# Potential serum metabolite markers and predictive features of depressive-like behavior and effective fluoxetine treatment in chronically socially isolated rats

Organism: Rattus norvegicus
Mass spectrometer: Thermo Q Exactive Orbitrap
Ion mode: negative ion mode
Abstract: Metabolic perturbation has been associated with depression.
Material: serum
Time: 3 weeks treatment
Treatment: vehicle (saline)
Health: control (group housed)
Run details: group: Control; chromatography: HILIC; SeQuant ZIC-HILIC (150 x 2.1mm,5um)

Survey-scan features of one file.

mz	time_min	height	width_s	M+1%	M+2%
378.159	5.03	2.1e4	30	-	-
489.973	5.03	2.1e4	13	-	-
200.003	5.03	1.9e4	17	-	-
439.161	5.03	1.9e4	20	-	-
372.177	5.03	1.8e4	23	-	-
583.257	5.03	1.7e4	13	-	-
386.066	5.03	1.7e4	17	-	-
210.041	5.03	9.4e3	20	-	-
185.023	5.09	2.8e5	30	7	29
230.997	5.09	2.6e5	23	-	-
195.052	5.09	1.9e5	37	-	-
254.968	5.09	1.4e5	23	-	-
149.047	5.09	1.4e5	24	-	-
71.014	5.09	9.2e4	37	-	-
553.302	5.09	9.1e4	24	-	-
131.036	5.09	6.7e4	33	-	-
205.072	5.09	5.6e4	33	-	-
254.964	5.09	5.6e4	17	-	-
212.042	5.09	5.4e4	23	-	-
239.078	5.09	5.1e4	27	-	-
248.078	5.09	3.5e4	17	-	-
188.003	5.09	3.0e4	23	-	-
254.874	5.09	2.5e4	20	-	-
260.002	5.09	2.3e4	30	-	-
533.166	5.09	2.2e4	17	-	-
232.007	5.09	2.1e4	40	-	-
129.040	5.09	1.7e4	30	-	-
246.067	5.09	1.2e4	23	-	-
124.973	5.09	1.1e4	64	-	-
156.031	5.14	2.3e4	27	-	-
197.007	5.14	1.4e4	40	-	-
325.096	5.14	1.2e4	44	-	-
187.062	5.14	1.1e4	20	-	-
89.008	5.14	1.1e4	100	-	-
255.072	5.14	1.0e4	20	-	-
162.024	5.14	1.0e4	20	-	-
232.083	5.14	9.7e3	30	-	-
406.982	5.14	9.2e3	14	-	-
86.000	5.20	2.8e5	27	-	-
335.110	5.20	2.4e5	17	12	-
157.028	5.20	1.9e5	10	-	-
305.034	5.20	1.9e5	20	9	-
458.088	5.20	1.7e5	14	17	-
433.158	5.20	8.4e4	14	-	-
351.104	5.20	6.5e4	17	-	-
265.083	5.20	6.4e4	20	-	-
272.050	5.20	4.5e4	20	-	-
421.110	5.20	4.4e4	14	-	-
365.120	5.20	3.7e4	14	-	-
551.119	5.20	3.0e4	14	-	-
255.088	5.20	2.3e4	37	-	-
348.112	5.20	2.1e4	20	-	-
112.042	5.20	1.7e4	17	-	-
408.979	5.20	1.6e4	14	-	-
392.113	5.20	1.6e4	14	-	-
175.034	5.20	1.3e4	27	-	-
303.072	5.20	1.3e4	34	-	-
247.028	5.20	1.3e4	17	-	-
188.070	5.20	1.1e4	17	-	-
345.119	5.20	9.6e3	23	-	-
112.987	5.25	5.1e5	33	-	-
245.114	5.25	3.3e5	20	11	-
134.896	5.25	3.1e5	94	-	-
167.057	5.25	2.3e5	13	-	-
219.069	5.25	1.5e5	17	7	-
132.031	5.25	1.1e5	27	-	-
250.068	5.25	1.1e5	20	-	-
159.025	5.25	1.1e5	17	-	-
146.029	5.25	7.9e4	43	-	-
235.063	5.25	6.0e4	17	-	-
145.063	5.25	5.7e4	23	-	-
125.073	5.25	4.7e4	20	-	-
431.098	5.25	4.2e4	13	-	-
218.072	5.25	4.0e4	17	-	-
223.050	5.25	3.9e4	20	-	-
127.053	5.25	3.6e4	23	-	-
308.110	5.25	3.4e4	20	-	-
186.042	5.25	3.1e4	54	-	-
169.063	5.25	2.5e4	20	-	-
236.060	5.25	2.2e4	17	-	-
269.114	5.25	2.1e4	17	-	-
400.082	5.25	2.0e4	20	-	-
339.054	5.25	2.0e4	30	-	-
204.052	5.25	1.9e4	20	-	-
143.084	5.25	1.9e4	17	-	-
133.015	5.25	1.8e4	54	-	-
262.075	5.25	1.7e4	13	-	-
225.047	5.25	1.7e4	17	-	-
230.067	5.25	1.7e4	24	-	-
277.074	5.25	1.6e4	23	-	-
383.081	5.25	1.3e4	47	-	-
353.200	5.25	1.3e4	50	-	-
156.006	5.25	1.1e4	27	-	-
126.937	5.31	2.4e5	27	-	-
146.967	5.31	7.6e4	37	-	-
263.077	5.31	6.8e4	20	13	-
411.108	5.31	6.7e4	20	15	-
211.083	5.31	5.0e4	17	-	-
92.929	5.31	4.6e4	34	-	-
234.008	5.31	4.3e4	13	-	-
539.286	5.31	3.6e4	20	24	-
438.127	5.31	3.2e4	20	-	-
421.136	5.31	3.0e4	17	-	-
323.060	5.31	2.8e4	23	-	-
195.034	5.31	2.2e4	37	-	-
162.979	5.31	1.9e4	54	-	-
269.990	5.31	1.8e4	13	-	-
240.028	5.31	1.2e4	20	-	-
286.039	5.31	1.2e4	13	-	-
196.055	5.31	1.2e4	23	-	-
149.035	5.31	1.1e4	54	-	-
326.188	5.31	1.1e4	34	-	-
221.903	5.31	1.1e4	27	-	-
160.045	5.31	9.5e3	27	-	-
91.004	5.37	3.7e5	43	-	-
119.948	5.37	6.1e4	40	-	-
157.015	5.37	5.0e4	47	-	-
201.054	5.37	4.8e4	13	-	-
247.063	5.37	4.0e4	37	-	-
165.078	5.37	2.8e4	13	-	-
94.926	5.37	2.5e4	40	-	-
121.945	5.37	2.0e4	40	-	-
361.980	5.37	1.5e4	13	-	-
204.071	5.37	1.4e4	64	-	-
351.057	5.37	1.3e4	80	-	-
146.984	5.37	1.2e4	40	-	-
100.005	5.37	1.2e4	37	-	-
140.011	5.37	1.2e4	67	-	-
110.026	5.42	9.9e4	10	-	-
456.072	5.42	9.3e4	17	-	-
197.046	5.42	9.0e4	27	9	-
429.082	5.42	6.1e4	13	-	-
337.039	5.42	5.1e4	30	-	-
431.142	5.42	3.7e4	13	-	-
182.023	5.42	2.6e4	20	-	-
206.050	5.42	2.0e4	44	-	-
263.058	5.42	1.9e4	34	-	-
312.975	5.42	1.6e4	13	-	-
123.010	5.42	1.6e4	34	-	-
186.915	5.42	1.4e4	57	-	-
89.042	5.42	1.4e4	90	-	-
145.042	5.42	1.1e4	23	-	-
472.067	5.48	2.4e5	17	21	-
521.072	5.48	1.2e5	13	15	-
375.130	5.48	1.1e5	20	25	-
160.843	5.48	9.6e4	37	-	-
162.840	5.48	8.2e4	33	-	-
148.042	5.48	5.1e4	20	-	-
367.045	5.48	4.4e4	20	-	-
293.110	5.48	3.0e4	24	-	-
341.080	5.48	2.7e4	20	-	-
294.065	5.48	2.3e4	20	-	-
372.105	5.48	2.3e4	13	-	-
291.098	5.48	2.1e4	17	-	-
581.108	5.48	2.0e4	13	-	-
569.254	5.48	1.8e4	13	-	-
255.822	5.48	1.8e4	23	-	-
141.869	5.48	1.6e4	33	-	-
297.153	5.48	1.6e4	64	-	-
204.945	5.48	1.4e4	97	-	-
282.008	5.48	1.3e4	13	-	-
357.075	5.48	1.2e4	17	-	-
555.238	5.48	1.2e4	13	-	-
599.129	5.48	1.2e4	13	-	-
551.286	5.48	1.1e4	17	-	-
143.055	5.48	1.1e4	23	-	-
349.089	5.53	4.9e5	20	12	-
230.115	5.53	3.1e5	20	8	-
111.021	5.53	2.9e5	20	-	-
110.026	5.53	2.2e5	10	-	-
419.095	5.53	1.9e5	20	17	9
331.078	5.53	1.7e5	17	11	-
487.132	5.53	1.6e5	13	-	-
363.105	5.53	1.5e5	17	-	-
200.057	5.53	1.4e5	13	-	-
140.037	5.53	1.3e5	17	-	-
152.036	5.53	1.1e5	13	-	-
404.967	5.53	9.6e4	20	-	-
523.108	5.53	8.1e4	13	21	-
406.964	5.53	7.8e4	20	12	29
122.026	5.53	6.8e4	20	-	-
280.950	5.53	5.8e4	17	-	-
244.060	5.53	5.8e4	13	-	-
390.098	5.53	4.8e4	17	-	-
371.006	5.53	4.5e4	17	-	-
357.056	5.53	4.4e4	17	-	-
474.184	5.53	4.0e4	13	-	-
468.973	5.53	3.8e4	20	-	-
454.114	5.53	3.8e4	13	-	-
311.050	5.53	3.8e4	17	-	-
391.100	5.53	3.6e4	20	-	-
373.002	5.53	3.5e4	13	-	-
82.030	5.53	3.2e4	17	-	-
124.042	5.53	3.0e4	17	-	-
60.767	5.53	2.5e4	13	-	-
495.118	5.53	2.3e4	13	-	-
187.110	5.53	2.2e4	20	-	-
153.032	5.53	2.0e4	30	-	-
69.761	5.53	2.0e4	13	-	-
282.947	5.53	1.9e4	17	-	-
430.111	5.53	1.9e4	17	-	-
257.820	5.53	1.6e4	44	-	-
290.979	5.53	1.6e4	13	-	-
507.147	5.53	1.4e4	24	-	-
165.031	5.53	1.2e4	94	-	-
475.066	5.59	1.3e5	17	-	-
513.136	5.59	5.6e4	13	-	-
244.029	5.59	4.8e4	24	-	-
307.969	5.59	4.3e4	23	-	-
505.077	5.59	3.9e4	17	-	-
151.027	5.59	3.4e4	17	-	-
177.035	5.59	2.5e4	17	-	-
123.972	5.59	2.5e4	17	-	-
485.978	5.59	1.9e4	13	-	-
318.021	5.59	1.7e4	13	-	-
125.874	5.59	1.5e4	34	-	-
116.922	5.59	1.2e4	70	-	-
128.930	5.59	1.1e4	17	-	-
261.007	5.64	3.6e5	20	9	5
424.103	5.64	2.5e5	17	13	-
484.067	5.64	2.4e5	17	21	-
173.010	5.64	2.2e5	20	-	-
246.992	5.64	1.0e5	20	-	-
536.210	5.64	1.0e5	14	32	-
583.256	5.64	9.0e4	17	37	-
152.999	5.64	7.5e4	14	-	-
150.024	5.64	5.3e4	17	-	-
89.002	5.64	4.3e4	27	-	-
525.270	5.64	4.1e4	20	39	-
758.355	5.64	4.0e4	17	31	-
159.034	5.64	1.6e4	17	-	-
160.041	5.70	2.4e5	20	-	-
269.067	5.70	1.8e5	17	14	-
158.047	5.70	8.6e4	24	-	-
516.139	5.70	6.4e4	14	-	-
188.987	5.70	4.1e4	17	-	-
554.315	5.70	3.9e4	20	31	-
85.030	5.70	3.5e4	27	-	-
151.041	5.70	2.9e4	27	-	-
570.195	5.70	2.8e4	14	-	-
324.975	5.70	2.1e4	17	-	-
261.073	5.70	2.1e4	34	-	-
111.010	5.70	1.5e4	37	-	-
595.385	5.70	1.3e4	14	-	-
308.117	5.76	3.2e5	34	15	5
231.099	5.76	1.7e5	20	14	-
66.010	5.76	1.7e5	37	-	-
473.181	5.76	1.1e5	14	-	-
142.052	5.76	1.0e5	57	-	-
236.971	5.76	7.4e4	17	-	-
533.144	5.76	5.6e4	10	-	-
146.029	5.76	5.4e4	50	-	-
567.129	5.76	4.2e4	14	-	-
550.124	5.76	3.1e4	14	-	-
332.062	5.76	2.1e4	14	-	-
380.175	5.76	1.8e4	60	-	-
150.993	5.76	1.4e4	20	-	-
294.094	5.76	1.4e4	14	-	-
201.803	5.76	1.2e4	64	-	-
188.046	5.76	1.1e4	20	-	-
156.006	5.76	1.0e4	40	-	-
181.052	5.76	9.3e3	24	-	-
232.976	5.81	4.8e5	13	6	-
173.058	5.81	4.6e5	20	6	8
389.120	5.81	2.9e5	17	19	-
619.272	5.81	1.5e5	13	29	-
336.152	5.81	1.4e5	17	-	-
282.135	5.81	1.2e5	17	15	-
235.069	5.81	1.1e5	13	-	-
206.083	5.81	9.9e4	17	-	-
208.062	5.81	9.1e4	20	-	-
157.038	5.81	8.6e4	13	-	-
362.101	5.81	8.1e4	17	-	-
653.257	5.81	8.0e4	10	-	-
507.165	5.81	6.4e4	13	-	-
155.047	5.81	5.4e4	20	-	-
153.021	5.81	5.1e4	13	-	-
186.093	5.81	4.8e4	17	-	-
364.017	5.81	4.6e4	20	-	-
502.157	5.81	3.9e4	17	-	-
144.083	5.81	3.8e4	13	-	-
399.148	5.81	3.8e4	17	-	-
432.151	5.81	3.5e4	13	-	-
364.098	5.81	2.7e4	17	-	-
276.018	5.81	2.6e4	30	-	-
204.993	5.81	2.5e4	14	-	-
263.023	5.81	2.4e4	17	-	-
311.077	5.81	2.1e4	13	-	-
841.416	5.81	2.0e4	13	-	-
236.053	5.81	1.7e4	13	-	-
105.017	5.81	1.5e4	40	-	-
138.032	5.87	3.4e4	47	-	-
411.102	5.87	2.3e4	17	-	-
292.086	5.87	1.7e4	13	-	-
216.110	5.87	1.5e4	17	-	-
472.078	5.87	1.1e4	34	-	-
579.391	5.87	1.0e4	20	-	-
773.535	5.93	2.6e4	17	53	-
108.047	5.93	2.2e4	23	-	-
233.048	5.93	1.6e4	67	-	-
188.094	5.93	1.2e4	13	-	-
204.052	5.98	1.3e5	17	-	-
251.086	5.98	8.8e4	13	21	-
185.057	5.98	4.0e4	17	-	-
747.519	5.98	3.1e4	20	65	-
745.503	5.98	2.5e4	13	-	-
198.975	5.98	1.9e4	13	-	-
105.024	5.98	1.5e4	47	-	-
188.036	6.04	2.6e5	20	-	-
144.047	6.04	2.4e5	17	-	-
280.079	6.04	1.4e5	17	-	-
805.417	6.04	1.3e5	17	42	-
347.098	6.04	8.7e4	13	-	-
219.032	6.04	6.0e4	54	-	-
137.037	6.04	6.0e4	17	-	-
315.083	6.04	5.3e4	13	-	-
332.073	6.04	4.5e4	13	-	-
190.073	6.04	3.7e4	27	-	-
305.055	6.04	3.6e4	20	-	-
173.094	6.04	2.6e4	17	-	-
253.060	6.04	2.5e4	20	-	-
199.073	6.04	2.0e4	23	-	-
585.288	6.09	5.7e5	17	26	8
328.117	6.09	2.9e5	17	13	30
510.230	6.09	1.7e5	13	23	-
280.086	6.09	1.6e5	13	13	-
398.167	6.09	1.1e5	20	17	-
468.172	6.09	1.1e5	20	23	-
377.118	6.09	7.9e4	20	-	-
89.002	6.09	5.5e4	47	-	-
607.269	6.09	4.6e4	13	-	-
481.183	6.09	4.3e4	13	-	-
406.153	6.09	3.9e4	17	-	-
93.010	6.09	3.5e4	50	-	-
510.252	6.09	3.4e4	13	-	-
477.104	6.09	3.0e4	13	-	-
392.065	6.09	2.9e4	17	-	-
179.116	6.09	2.9e4	17	-	-
359.135	6.09	2.5e4	40	-	-
134.099	6.09	2.3e4	17	-	-
292.157	6.09	2.2e4	13	-	-
412.182	6.09	2.1e4	13	-	-
350.128	6.09	2.0e4	17	-	-
236.060	6.09	1.9e4	13	-	-
382.172	6.09	1.7e4	13	-	-
364.052	6.09	1.7e4	27	-	-
254.164	6.09	1.6e4	30	-	-
440.177	6.09	1.5e4	23	-	-
420.149	6.09	1.2e4	34	-	-
181.019	6.09	1.2e4	17	-	-
389.161	6.09	1.2e4	27	-	-
834.524	6.09	1.0e4	27	-	-
172.099	6.15	5.4e5	17	9	-
248.150	6.15	3.1e5	17	15	-
299.157	6.15	2.3e5	20	7	-
301.057	6.15	1.8e5	23	28	-
75.009	6.15	1.6e5	27	-	-
152.109	6.15	1.1e5	17	-	-
375.112	6.15	9.6e4	13	-	-
243.968	6.15	9.5e4	84	-	-
115.078	6.15	8.6e4	20	-	-
592.305	6.15	7.4e4	23	-	-
130.052	6.15	6.6e4	30	-	-
362.153	6.15	6.3e4	20	-	-
390.158	6.15	5.4e4	17	-	-
140.109	6.15	4.8e4	17	-	-
99.927	6.15	4.5e4	103	-	-
130.089	6.15	3.7e4	17	-	-
454.045	6.15	3.5e4	17	-	-
456.042	6.15	3.5e4	20	-	-
360.128	6.15	3.2e4	27	-	-
136.042	6.15	3.2e4	17	-	-
416.123	6.15	3.1e4	17	-	-
350.099	6.15	2.8e4	20	-	-
194.119	6.15	2.3e4	13	-	-
335.134	6.15	2.2e4	30	-	-
110.099	6.15	2.1e4	27	-	-
69.009	6.15	2.0e4	127	-	-
433.068	6.15	1.9e4	17	-	-
393.037	6.15	1.8e4	13	-	-
309.044	6.15	1.6e4	13	-	-
472.204	6.15	1.4e4	17	-	-
155.953	6.15	1.3e4	114	-	-
110.001	6.15	1.3e4	169	-	-
218.036	6.15	1.3e4	47	-	-
99.046	6.15	1.2e4	97	-	-
285.083	6.15	1.2e4	23	-	-
405.156	6.15	1.1e4	17	-	-
164.066	6.15	1.1e4	20	-	-
189.089	6.15	1.1e4	23	-	-
104.045	6.15	1.0e4	50	-	-
145.015	6.15	9.7e3	33	-	-
246.992	6.20	3.8e5	17	-	-
286.003	6.20	2.7e5	13	-	-
221.067	6.20	1.8e5	17	-	-
288.109	6.20	5.2e4	20	-	-
305.034	6.20	4.6e4	13	-	-
337.039	6.20	3.0e4	10	-	-
284.062	6.20	2.0e4	17	-	-
94.973	6.20	1.0e4	54	-	-
